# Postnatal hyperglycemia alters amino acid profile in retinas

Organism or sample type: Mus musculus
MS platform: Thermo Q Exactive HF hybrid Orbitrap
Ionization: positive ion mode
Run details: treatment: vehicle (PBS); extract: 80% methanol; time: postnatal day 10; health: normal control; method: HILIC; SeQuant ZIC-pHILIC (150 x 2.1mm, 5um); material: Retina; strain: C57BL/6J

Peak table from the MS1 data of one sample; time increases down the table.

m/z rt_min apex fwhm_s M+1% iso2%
232.1541 3.18 4.9e4 12 - -
256.7059 3.18 3.3e4 16 - -
274.2734 3.18 3.2e4 17 - -
221.1282 3.18 2.7e4 11 - -
271.1762 3.18 2.2e4 10 - -
248.1278 3.20 1.3e5 8 - -
245.1857 3.20 1.1e5 8 - -
151.1228 3.20 9.6e4 8 - -
190.1436 3.20 7.9e4 10 - -
386.2897 3.20 6.8e4 12 - -
388.3052 3.20 5.5e4 14 - -
203.1389 3.20 5.2e4 10 - -
114.0553 3.20 4.2e4 14 - -
165.1386 3.20 4.0e4 14 - -
204.1162 3.20 3.8e4 10 - -
383.7339 3.20 3.2e4 11 - -
165.1130 3.20 3.2e4 24 - -
403.7053 3.20 2.8e4 11 - -
326.2168 3.20 2.4e4 6 - -
174.0582 3.20 2.2e4 6 - -
230.1749 3.22 1.6e5 9 - -
172.1330 3.22 1.0e5 20 - -
212.1642 3.22 8.3e4 7 - -
284.1463 3.22 6.7e4 9 - -
111.1172 3.22 5.9e4 7 - -
255.0252 3.22 5.4e4 8 - -
219.1125 3.22 5.2e4 11 - -
243.1447 3.22 4.5e4 8 - -
218.0956 3.22 3.4e4 9 - -
208.0755 3.22 2.7e4 14 - -
169.1334 3.22 2.4e4 10 - -
215.1388 3.25 2.3e5 8 - -
177.1121 3.25 1.6e5 7 - -
316.2478 3.25 1.3e5 10 - -
107.0496 3.25 9.2e4 10 - -
197.1170 3.25 8.0e4 8 - -
384.2740 3.25 6.4e4 11 - -
212.1391 3.25 5.9e4 8 - -
183.1126 3.25 4.2e4 10 - -
328.2478 3.25 3.4e4 15 - -
